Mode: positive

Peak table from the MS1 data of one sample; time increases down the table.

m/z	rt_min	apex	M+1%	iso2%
114.078	0.47	6.1e0	-	-
143.963	0.47	2.5e1	-	-
158.005	0.47	1.2e1	-	-
100.933	0.48	5.1e0	-	-
101.966	0.49	7.1e0	-	-
130.008	0.49	5.1e0	-	-
107.958	0.50	6.1e0	-	-
117.939	0.51	1.7e1	-	-
145.933	0.51	1.6e1	-	-
182.983	0.51	1.4e1	-	-
139.989	0.51	5.6e0	-	-
118.943	0.52	7.6e0	-	-
106.994	0.54	5.5e0	-	-
185.992	0.57	8.2e0	-	-
158.966	0.58	4.5e1	-	-
139.968	0.58	1.7e1	-	-
159.975	0.58	1.0e1	-	-
182.973	0.58	8.1e0	-	-
118.950	0.59	9.1e0	-	-
195.913	0.60	7.1e0	-	-
145.941	0.61	2.0e1	-	-
158.004	0.61	1.0e1	-	-
102.012	0.61	8.1e0	-	-
163.948	0.61	6.1e0	-	-
114.965	0.63	9.1e0	-	-
241.891	0.65	5.9e0	-	-
142.966	0.66	1.4e1	-	-
441.887	0.70	4.7e1	-	-
256.942	0.70	4.5e1	-	-
555.857	0.70	3.8e1	-	-
496.911	0.70	3.5e1	-	-
327.901	0.70	3.4e1	-	-
133.002	0.70	2.5e1	-	-
145.036	0.70	1.1e1	-	-
104.056	0.70	1.1e1	-	-
525.911	0.71	4.8e1	-	-
411.927	0.71	4.4e1	-	-
300.908	0.71	4.3e1	-	-
100.027	0.71	4.3e1	-	-
123.043	0.71	4.1e1	-	-
215.918	0.71	3.6e1	-	-
272.950	0.71	2.6e1	-	-
482.862	0.71	2.2e1	-	-
149.954	0.71	2.1e1	-	-
153.036	0.71	1.6e1	-	-
149.050	0.71	1.4e1	-	-
102.553	0.71	5.1e0	-	-
498.918	0.72	3.4e1	-	-
442.886	0.72	2.9e1	-	-
702.803	0.72	2.5e1	-	-
152.039	0.72	2.3e1	-	-
105.008	0.72	2.3e1	-	-
115.990	0.72	1.9e1	-	-
103.559	0.72	1.6e1	-	-
203.968	0.72	1.5e1	-	-
171.074	0.73	3.1e1	-	-
113.966	0.73	2.4e1	-	-
172.069	0.73	1.7e1	-	-
113.016	0.73	1.4e1	-	-
310.901	0.73	7.1e0	-	-
1368.379	0.77	4.8e1	-	-
1366.372	0.77	4.6e1	-	-
1215.412	0.79	4.1e1	-	-
682.667	0.82	4.1e1	-	-
120.070	0.85	3.6e1	-	-
570.820	0.85	2.7e1	-	-
456.881	0.85	9.1e0	-	-
118.087	0.87	3.9e1	-	-
543.138	0.87	1.0e1	-	-
429.924	0.89	9.6e0	-	-
133.067	0.93	1.7e1	-	-
1054.822	0.94	4.4e1	-	-
161.095	0.94	4.0e1	-	-
109.030	0.94	3.9e1	-	-
115.039	0.94	2.8e1	-	-
427.087	0.94	1.9e1	-	-
204.094	0.94	1.8e1	-	-
134.048	0.95	3.2e1	-	-
112.051	0.95	3.0e1	-	-
189.042	0.95	3.0e1	-	-
115.042	0.95	2.4e1	-	-
106.050	0.95	1.0e1	-	-
414.052	0.96	4.7e1	-	-
175.116	0.96	2.6e1	-	-
337.096	0.96	3.7e1	-	-
775.136	0.96	2.8e1	-	-
859.136	0.97	4.6e1	-	-
264.026	0.97	3.4e1	-	-
531.066	0.98	4.0e1	-	-
843.134	0.98	1.7e1	-	-
397.042	0.99	2.5e1	-	-
519.010	0.99	2.0e1	-	-
460.212	1.01	4.5e1	-	-
396.035	1.01	3.7e1	-	-
322.980	1.01	2.2e1	-	-
210.941	1.01	1.6e1	-	-
569.922	1.01	1.0e1	-	-
161.048	1.01	6.7e0	-	-
138.059	1.03	1.8e1	-	-
131.034	1.04	5.1e0	-	-
321.967	1.05	3.0e1	-	-
116.072	1.05	1.0e1	-	-
157.015	1.06	2.6e1	-	-
138.055	1.06	1.3e1	-	-
185.010	1.07	4.6e1	-	-
363.004	1.07	2.2e1	-	-
277.034	1.08	3.9e1	-	-
130.054	1.08	2.6e1	-	-
174.895	1.08	9.3e0	-	-
234.948	1.08	7.1e0	-	-
543.129	1.09	3.8e1	-	-
322.976	1.10	3.8e1	-	-
133.066	1.10	5.1e0	-	-
205.952	1.11	2.8e1	-	-
334.978	1.12	2.2e1	-	-
544.128	1.12	6.1e0	-	-
333.963	1.12	1.4e1	-	-
142.969	1.13	7.1e0	-	-
139.041	1.14	1.5e1	-	-
325.056	1.15	2.4e1	-	-
396.047	1.15	1.4e1	-	-
143.040	1.15	1.2e1	-	-
394.965	1.15	5.1e0	-	-
136.062	1.16	5.1e0	-	-
155.004	1.18	1.4e1	-	-
322.091	1.18	9.1e0	-	-
140.965	1.18	5.1e0	-	-
128.953	1.18	1.3e1	-	-
147.081	1.18	1.2e1	-	-
104.108	1.19	3.6e1	-	-
277.105	1.23	1.4e1	-	-
114.970	1.23	1.1e1	-	-
139.971	1.23	5.1e0	-	-
277.116	1.23	3.0e1	-	-
113.964	1.23	2.5e1	-	-
275.999	1.23	1.7e1	-	-
148.065	1.24	2.0e1	-	-
145.965	1.24	1.3e1	-	-
182.984	1.24	5.1e0	-	-
152.059	1.25	3.0e1	-	-
115.043	1.25	1.3e1	-	-
142.962	1.26	7.1e0	-	-
145.970	1.27	1.5e1	-	-
169.012	1.27	7.1e0	-	-
334.971	1.27	5.1e0	-	-
460.198	1.28	1.5e1	-	-
136.063	1.29	3.5e1	-	-
112.055	1.29	2.2e1	-	-
130.056	1.29	1.3e1	-	-
173.098	1.29	1.3e1	-	-
189.045	1.30	2.3e1	-	-
116.072	1.30	7.1e0	-	-
301.978	1.30	7.1e0	-	-
155.003	1.32	1.9e1	-	-
124.039	1.32	1.3e1	-	-
158.964	1.33	2.0e1	-	-
242.999	1.35	4.3e1	-	-
143.033	1.36	2.0e1	-	-
187.031	1.36	5.6e0	-	-
113.023	1.38	1.7e1	-	-
102.094	1.38	1.4e1	-	-
101.024	1.40	6.7e0	-	-
151.065	1.40	6.1e0	-	-
104.054	1.42	1.9e1	-	-
159.972	1.42	7.0e0	-	-
247.050	1.42	6.1e0	-	-
203.959	1.42	5.1e0	-	-
322.089	1.43	2.5e1	-	-
130.970	1.44	1.9e1	-	-
301.989	1.45	6.9e0	-	-
102.091	1.47	1.8e1	-	-
464.992	1.47	1.6e1	-	-
104.112	1.47	1.1e1	-	-
141.020	1.48	4.5e1	-	-
125.025	1.48	4.1e1	-	-
227.020	1.48	3.9e1	-	-
123.006	1.48	1.7e1	-	-
244.994	1.48	1.7e1	-	-
189.126	1.49	2.9e1	-	-
442.986	1.49	2.7e1	-	-
263.960	1.49	2.4e1	-	-
187.108	1.49	1.7e1	-	-
323.087	1.49	1.5e1	-	-
314.988	1.49	7.1e0	-	-
589.054	1.49	6.1e0	-	-
175.028	1.50	4.3e1	-	-
215.015	1.50	3.9e1	-	-
215.022	1.51	4.6e1	-	-
201.958	1.51	4.3e1	-	-
202.956	1.51	9.1e0	-	-
166.081	1.54	1.6e1	-	-
188.101	1.55	1.7e1	-	-
128.956	1.56	2.0e1	-	-
158.968	1.57	2.8e1	-	-
185.953	1.57	1.2e1	-	-
229.982	1.57	1.1e1	-	-
153.045	1.58	1.4e1	-	-
287.983	1.59	1.0e1	-	-
193.935	1.59	6.1e0	-	-
148.066	1.60	7.1e0	-	-
228.970	1.61	2.2e1	-	-
229.153	1.62	1.0e1	-	-
104.108	1.62	7.5e0	-	-
160.113	1.62	6.1e0	-	-
130.968	1.63	2.4e1	-	-
211.971	1.63	1.7e1	-	-
114.972	1.65	8.6e0	-	-
129.023	1.66	6.1e0	-	-
166.062	1.67	3.3e1	-	-
643.162	1.67	2.3e1	-	-
185.011	1.67	5.1e0	-	-
121.068	1.67	2.6e1	-	-
182.088	1.67	2.4e1	-	-
117.941	1.70	1.1e1	-	-
257.565	1.71	5.3e0	-	-
313.574	1.74	6.1e0	-	-
323.082	1.75	1.5e1	-	-
275.995	1.75	6.1e0	-	-
135.951	1.76	1.3e1	-	-
106.992	1.78	6.1e0	-	-
514.125	1.79	1.5e1	-	-
186.963	1.79	1.4e1	-	-
330.065	1.81	4.3e1	-	-
130.053	1.81	2.3e1	-	-
130.968	1.81	1.7e1	-	-
117.935	1.81	1.0e1	-	-
145.933	1.82	7.6e0	-	-
333.134	1.83	2.5e1	-	-
128.954	1.83	2.2e1	-	-
229.158	1.86	3.1e1	-	-
139.020	1.86	5.1e0	-	-
615.164	1.87	3.6e1	-	-
666.084	1.87	3.3e1	-	-
213.123	1.87	6.5e0	-	-
147.046	1.88	4.3e1	-	-
538.132	1.88	2.9e1	-	-
298.570	1.88	2.7e1	-	-
407.997	1.89	3.2e1	-	-
275.572	1.89	1.6e1	-	-
152.059	1.89	2.7e1	-	-
241.158	1.90	3.0e1	-	-
155.009	1.90	1.5e1	-	-
112.054	1.91	5.1e0	-	-
170.046	1.92	2.8e1	-	-
169.016	1.93	3.8e1	-	-
143.956	1.93	7.5e0	-	-
159.957	1.93	5.1e0	-	-
297.087	1.94	7.1e0	-	-
114.077	1.94	1.1e1	-	-
145.960	1.94	7.1e0	-	-
462.272	1.95	1.7e1	-	-
130.051	1.95	9.1e0	-	-
307.579	1.96	6.1e0	-	-
142.958	1.99	9.1e0	-	-
145.931	1.99	9.1e0	-	-
241.160	2.00	2.5e1	-	-
143.964	2.09	1.2e1	-	-
261.151	2.11	2.3e1	-	-
112.950	2.11	5.2e0	-	-
130.965	2.12	1.9e1	-	-
347.123	2.12	9.6e0	-	-
100.509	2.12	8.1e0	-	-
142.957	2.12	6.1e0	-	-
348.064	2.14	6.1e0	-	-
111.017	2.15	1.5e1	-	-
142.964	2.15	6.1e0	-	-
128.954	2.16	2.7e1	-	-
114.968	2.17	1.0e1	-	-
145.052	2.17	1.0e1	-	-
131.974	2.19	5.1e0	-	-
130.971	2.22	2.8e1	-	-
158.001	2.22	1.3e1	-	-
142.960	2.24	9.1e0	-	-
112.018	2.24	6.1e0	-	-
102.093	2.25	2.4e1	-	-
160.080	2.27	4.2e1	-	-
132.108	2.27	5.1e0	-	-
155.005	2.28	2.6e1	-	-
111.982	2.29	1.0e1	-	-
538.134	2.30	2.6e1	-	-
109.030	2.30	1.0e1	-	-
141.058	2.30	8.1e0	-	-
159.962	2.30	7.1e0	-	-
140.049	2.31	8.1e0	-	-
142.963	2.32	1.1e1	-	-
189.130	2.33	2.3e1	-	-
139.989	2.33	5.1e0	-	-
111.979	2.40	9.1e0	-	-
112.019	2.41	6.9e0	-	-
459.215	2.41	5.1e0	-	-
130.049	2.42	5.1e0	-	-
169.052	2.44	1.1e1	-	-
182.974	2.44	1.1e1	-	-
115.963	2.44	8.1e0	-	-
128.953	2.46	3.1e1	-	-
236.964	2.46	6.1e0	-	-
155.005	2.47	2.1e1	-	-
111.020	2.48	1.7e1	-	-
143.963	2.48	9.1e0	-	-
130.008	2.49	5.1e0	-	-
142.962	2.50	9.1e0	-	-
130.968	2.52	3.4e1	-	-
100.507	2.52	6.1e0	-	-
112.956	2.53	6.0e0	-	-
168.091	2.55	1.1e1	-	-
149.058	2.55	2.8e1	-	-
169.979	2.56	6.1e0	-	-
128.957	2.57	2.6e1	-	-
745.391	2.57	6.4e0	-	-
145.936	2.58	8.1e0	-	-
137.063	2.59	2.0e1	-	-
258.886	2.59	6.1e0	-	-
130.971	2.61	3.8e1	-	-
142.970	2.63	8.9e0	-	-
130.967	2.64	3.4e1	-	-
195.124	2.66	1.3e1	-	-
165.056	2.67	2.3e1	-	-
112.019	2.67	8.1e0	-	-
114.971	2.69	8.9e0	-	-
110.018	2.69	6.1e0	-	-
158.011	2.70	1.9e1	-	-
111.022	2.70	1.8e1	-	-
100.508	2.70	8.1e0	-	-
155.004	2.71	2.8e1	-	-
201.005	2.72	1.3e1	-	-
186.959	2.73	1.5e1	-	-
132.097	2.73	8.7e0	-	-
279.132	2.75	1.8e1	-	-
171.998	2.75	6.1e0	-	-
111.025	2.76	1.6e1	-	-
142.962	2.76	1.2e1	-	-
169.984	2.76	7.1e0	-	-
130.009	2.77	7.3e0	-	-
516.228	2.78	1.3e1	-	-
322.210	2.78	9.1e0	-	-
102.093	2.81	2.3e1	-	-
120.084	2.81	5.7e0	-	-
158.004	2.82	1.8e1	-	-
130.970	2.83	3.6e1	-	-
114.077	2.83	9.1e0	-	-
236.943	2.83	7.1e0	-	-
112.963	2.86	1.3e1	-	-
128.952	2.87	2.2e1	-	-
115.969	2.88	1.0e1	-	-
110.019	2.91	1.1e1	-	-
229.158	2.91	1.1e1	-	-
112.018	2.92	6.1e0	-	-
135.101	2.93	2.1e1	-	-
100.514	2.93	8.1e0	-	-
110.019	2.97	8.1e0	-	-
102.013	2.97	6.1e0	-	-
158.008	2.98	2.1e1	-	-
129.968	3.02	6.4e0	-	-
298.098	3.03	1.5e1	-	-
117.938	3.03	7.1e0	-	-
171.994	3.03	5.1e0	-	-
159.965	3.04	7.6e0	-	-
229.168	3.04	7.1e0	-	-
157.084	3.07	6.1e0	-	-
128.954	3.08	3.3e1	-	-
201.012	3.08	7.1e0	-	-
231.178	3.09	3.0e1	-	-
143.964	3.11	1.0e1	-	-
111.019	3.12	2.0e1	-	-
114.973	3.12	1.4e1	-	-
229.159	3.13	3.4e1	-	-
185.986	3.13	1.1e1	-	-
117.961	3.13	6.1e0	-	-
100.509	3.15	9.8e0	-	-
110.021	3.17	1.0e1	-	-
303.144	3.19	6.2e0	-	-
130.007	3.20	9.1e0	-	-
112.963	3.20	9.1e0	-	-
307.174	3.21	3.8e1	-	-
483.050	3.22	2.4e1	-	-
169.975	3.22	5.1e0	-	-
443.052	3.23	6.1e0	-	-
599.148	3.24	2.1e1	-	-
110.018	3.26	1.2e1	-	-
158.007	3.27	1.7e1	-	-
156.973	3.27	6.1e0	-	-
115.963	3.29	1.0e1	-	-
159.961	3.29	8.1e0	-	-
338.093	3.30	3.0e1	-	-
182.975	3.31	1.1e1	-	-
110.023	3.33	8.5e0	-	-
112.954	3.33	5.1e0	-	-
730.169	3.35	4.1e1	-	-
261.141	3.35	1.4e1	-	-
110.016	3.36	1.2e1	-	-
259.114	3.37	1.0e1	-	-
111.978	3.38	1.1e1	-	-
145.931	3.40	1.4e1	-	-
115.968	3.41	1.2e1	-	-
112.019	3.42	1.0e1	-	-
171.999	3.42	5.1e0	-	-
140.953	3.42	5.1e0	-	-
100.510	3.43	8.7e0	-	-
102.016	3.43	8.1e0	-	-
155.003	3.47	2.4e1	-	-
